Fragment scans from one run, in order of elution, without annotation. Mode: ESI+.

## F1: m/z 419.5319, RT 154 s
86.0569[6%]
116.0173[4%]
120.0248[7%]
127.0273[8%]
132.9989[7%]
155.0096[24%]
183.0642[12%]
212.9890[13%]
217.0328[21%]
218.0365[3%]
230.0069[100%]
231.0088[9%]
240.0596[5%]
245.0148[12%]
252.0171[9%]
337.0669[37%]
338.0691[7%]
365.0489[26%]
366.0516[5%]
399.0183[12%]

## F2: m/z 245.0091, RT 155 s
98.0119[6%]
120.0218[36%]
121.0243[3%]
152.9904[2%]
153.9986[20%]
155.0018[1%]
172.0273[3%]
217.0273[8%]
218.0301[1%]
245.0089[100%]

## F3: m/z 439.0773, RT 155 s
86.0540[50%]
98.0123[3%]
116.0138[30%]
120.0207[4%]
125.9928[4%]
155.0052[4%]
183.0602[51%]
184.0616[11%]
185.0754[6%]
211.0419[100%]
212.0452[11%]
213.0549[13%]
215.0328[5%]
229.0428[48%]
230.0453[4%]
296.0882[4%]
324.0706[54%]
325.0731[11%]
326.0478[46%]
327.0510[5%]
439.0774[76%]

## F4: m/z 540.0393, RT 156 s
86.0536[23%]
120.0207[4%]
125.9913[5%]
138.0221[3%]
141.0325[9%]
155.0417[12%]
183.0210[7%]
183.0586[16%]
195.0150[6%]
200.0404[66%]
201.0439[7%]
211.0383[10%]
215.0322[100%]
216.0342[10%]
228.0207[19%]
229.0365[3%]
229.9962[4%]
294.0368[5%]
308.0433[10%]
316.0286[8%]
359.0211[3%]
391.0405[4%]
409.0407[7%]
418.0347[5%]
537.0335[7%]

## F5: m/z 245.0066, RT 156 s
87.0559[2%]
91.0060[2%]
98.0101[16%]
99.0063[2%]
105.0137[2%]
118.0034[3%]
120.0201[50%]
121.0155[3%]
129.0401[2%]
132.0378[2%]
136.9962[2%]
142.9986[2%]
146.9987[3%]
148.0000[2%]
152.9850[3%]
153.9955[34%]
154.9985[2%]
172.0222[7%]
190.0494[2%]
191.0115[2%]
195.9978[2%]
197.0308[2%]
198.0878[3%]
209.9873[2%]
217.0265[18%]
245.0056[100%]

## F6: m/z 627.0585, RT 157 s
120.0246[5%]
127.0273[10%]
155.0094[17%]
217.0328[11%]
229.0482[35%]
230.0511[4%]
245.0146[8%]
286.0433[12%]
383.0509[100%]
384.0535[20%]
399.0169[5%]
530.0502[5%]
627.0585[68%]

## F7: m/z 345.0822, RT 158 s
83.0268[3%]
86.0614[31%]
93.0075[3%]
95.0211[4%]
110.0267[100%]
111.0275[3%]
116.0240[68%]
117.0271[4%]
138.0102[8%]
165.9947[13%]
178.0627[29%]
179.0612[3%]
183.0758[10%]
207.0741[3%]
211.0579[5%]
217.0627[10%]
223.0660[46%]
224.0679[6%]
229.0624[68%]
230.0654[8%]
233.0437[3%]
234.0294[13%]
248.9965[4%]
251.0488[94%]
252.0510[10%]
279.0341[4%]
319.0832[4%]

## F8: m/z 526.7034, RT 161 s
86.0775[10%]
120.0548[5%]
127.0591[20%]
155.0475[19%]
169.0962[4%]
229.1055[100%]
230.1090[10%]
274.0956[3%]
302.0845[9%]
376.1403[8%]
425.1190[7%]
441.6689[15%]
442.1699[8%]
470.1719[4%]
526.7021[4%]

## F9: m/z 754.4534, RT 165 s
116.0708[5%]
120.0825[9%]
169.1340[49%]
183.1508[7%]
195.1131[6%]
196.1109[6%]
197.1291[67%]
198.1300[7%]
199.1093[8%]
215.1396[8%]
217.1344[13%]
227.1053[6%]
229.1550[11%]
230.1169[7%]
244.1299[8%]
245.1291[11%]
253.1317[6%]
263.1402[53%]
264.1437[11%]
294.1837[6%]
296.1975[24%]
297.2002[6%]
344.1821[12%]
360.1931[100%]
361.1967[15%]
395.2668[14%]
588.3021[15%]
754.4548[79%]

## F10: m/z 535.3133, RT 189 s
86.0954[6%]
116.0712[4%]
124.0774[3%]
169.1388[3%]
180.1014[36%]
181.1066[6%]
182.1194[16%]
194.1181[28%]
196.1903[3%]
197.1312[5%]
207.1138[6%]
209.1289[4%]
215.1361[4%]
229.1548[5%]
235.1429[3%]
237.2004[10%]
265.1920[32%]
281.1151[11%]
293.1886[100%]
294.1865[10%]
321.1837[18%]
322.1812[4%]
418.2354[8%]
419.2381[3%]
532.2786[4%]
532.3168[3%]
533.2919[10%]
535.3147[12%]

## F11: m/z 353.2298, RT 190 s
85.0619[5%]
101.0585[5%]
119.0336[4%]
131.1024[4%]
132.0824[4%]
141.0527[6%]
146.0561[4%]
150.0708[7%]
154.0293[5%]
157.0515[4%]
173.0142[4%]
176.1454[5%]
177.9896[4%]
197.1268[8%]
208.0488[5%]
210.0232[4%]
218.0187[5%]
255.0746[4%]
278.0971[5%]
290.1848[4%]
293.1823[6%]
306.1472[4%]
328.1272[4%]
330.0934[4%]
334.1364[9%]
347.1469[4%]
351.2175[11%]
353.2301[100%]

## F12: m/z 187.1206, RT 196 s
75.0262[9%]
97.9957[5%]
99.0511[7%]
128.9529[11%]
129.0573[6%]
139.9895[5%]
142.9890[9%]
145.1033[8%]
146.0573[8%]
148.0819[11%]
152.0648[22%]
153.0669[8%]
153.1239[6%]
164.0754[11%]
175.0816[21%]
179.0302[14%]
187.1220[100%]

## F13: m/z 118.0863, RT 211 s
97.9936[5%]
118.0861[100%]

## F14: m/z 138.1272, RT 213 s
91.0666[49%]
96.0505[35%]
96.0812[39%]
97.9903[35%]
121.0776[100%]

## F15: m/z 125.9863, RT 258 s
84.9594[100%]
98.0588[13%]
108.0448[13%]
109.0254[10%]

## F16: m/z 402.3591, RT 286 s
83.0872[9%]
119.0880[3%]
144.9839[3%]
146.1154[3%]
157.0764[2%]
197.1367[3%]
213.0502[4%]
229.0482[3%]
229.1574[3%]
244.9893[4%]
283.2632[79%]
284.2700[13%]
285.2717[4%]
287.1005[4%]
333.1270[3%]
345.0196[3%]
349.1129[3%]
402.3609[100%]

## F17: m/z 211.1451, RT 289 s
86.0969[10%]
98.0621[7%]
99.0700[1%]
109.1044[2%]
110.9750[1%]
112.0177[1%]
114.0880[3%]
120.0116[1%]
126.1322[2%]
127.0850[1%]
138.0274[3%]
138.1302[3%]
139.1311[1%]
154.0709[4%]
155.0722[1%]
155.1557[2%]
156.0285[2%]
159.0941[2%]
168.1421[1%]
170.0113[2%]
170.9557[2%]
183.1441[2%]
184.8341[1%]
185.1609[2%]
194.1350[2%]
211.1454[100%]

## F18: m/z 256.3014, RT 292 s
82.0739[7%]
84.0812[7%]
85.1002[6%]
97.1063[10%]
132.9913[7%]
133.0845[6%]
135.0558[5%]
135.1176[5%]
136.9819[8%]
142.0634[6%]
143.1028[6%]
160.9561[10%]
177.0059[7%]
193.0133[6%]
195.1308[6%]
195.9256[6%]
211.0316[6%]
214.9099[7%]
216.9618[6%]
226.0318[7%]
230.1026[6%]
234.0426[8%]
236.9785[5%]
256.3024[100%]

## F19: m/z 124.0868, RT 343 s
80.0526[11%]
95.0244[11%]
95.0514[11%]
102.9705[5%]
107.0595[6%]
107.9520[7%]
115.9744[9%]
124.0844[100%]

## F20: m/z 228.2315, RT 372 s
86.0951[23%]
125.0719[6%]
143.0397[4%]
181.0929[29%]
182.1082[8%]
182.1537[7%]
209.1901[10%]
228.2335[100%]

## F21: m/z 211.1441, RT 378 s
86.0962[12%]
87.1011[7%]
98.0606[15%]
137.0718[6%]
138.1154[6%]
138.1273[8%]
150.0684[4%]
155.1519[11%]
182.0857[6%]
183.1490[6%]
185.1626[6%]
194.1183[6%]
209.1315[4%]
211.1457[100%]

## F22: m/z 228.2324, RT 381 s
81.0330[9%]
86.0853[7%]
96.0796[11%]
97.0926[7%]
98.0939[12%]
116.9714[7%]
123.0672[6%]
125.0721[10%]
135.1168[9%]
143.9941[13%]
150.9569[8%]
158.9628[8%]
160.0932[6%]
163.0858[10%]
181.1064[17%]
185.8887[6%]
186.9873[7%]
189.1130[9%]
205.0166[9%]
210.2233[5%]
212.8373[8%]
213.1954[6%]
213.8511[4%]
220.2150[5%]
228.2337[100%]

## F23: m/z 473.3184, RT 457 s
80.9544[4%]
92.9500[3%]
134.9911[4%]
173.0432[6%]
181.9869[5%]
200.1368[5%]
201.0063[3%]
235.1337[4%]
249.0684[46%]
250.0640[4%]
250.1042[3%]
251.0651[3%]
285.8343[4%]
293.2127[5%]
304.9832[4%]
305.1293[43%]
306.1339[4%]
325.1591[5%]
361.1909[62%]
361.7191[5%]
362.1958[23%]
363.1660[4%]
417.2578[100%]
418.2618[31%]
418.3115[4%]
433.7516[4%]
471.3159[5%]
473.3184[65%]

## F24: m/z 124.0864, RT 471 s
83.0625[7%]
124.0862[100%]

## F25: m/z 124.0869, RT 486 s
116.9733[3%]
124.0866[100%]

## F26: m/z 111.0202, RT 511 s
79.0002[43%]
79.0734[5%]
79.9985[10%]
83.9968[13%]
88.0051[100%]
97.0083[84%]
97.9937[12%]
98.0091[10%]
98.9994[13%]
106.0158[9%]

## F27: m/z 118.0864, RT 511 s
75.0546[5%]
94.9407[9%]
115.9702[13%]
118.0886[100%]

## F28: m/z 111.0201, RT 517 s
78.9987[25%]
79.9955[14%]
88.0031[93%]
88.0404[10%]
89.0040[30%]
91.0099[6%]
91.9801[8%]
93.0439[9%]
93.9845[10%]
97.0105[100%]
98.0074[43%]
100.0133[34%]
106.0151[27%]
109.0184[10%]
111.0194[8%]

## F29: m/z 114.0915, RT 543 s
96.0465[13%]
114.0907[100%]

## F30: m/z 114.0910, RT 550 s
85.1003[12%]
91.0029[13%]
96.0812[11%]
97.0641[12%]
99.0023[16%]
108.0123[13%]
111.0146[11%]
114.0927[100%]

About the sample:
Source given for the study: Homo sapiens
Instrument: maXis
Study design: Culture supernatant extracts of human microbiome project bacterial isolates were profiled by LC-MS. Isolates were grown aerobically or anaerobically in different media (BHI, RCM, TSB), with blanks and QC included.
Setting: anaerobic
Medium: tryptic soy broth
Extract: SPE, 100% methanol elution
Material: culture supernatant
Method: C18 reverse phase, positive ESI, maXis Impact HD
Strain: Bacteroides sp. D2
Project: HMP cultures full set
Keywords: bacteria, cultures, gut
Accession: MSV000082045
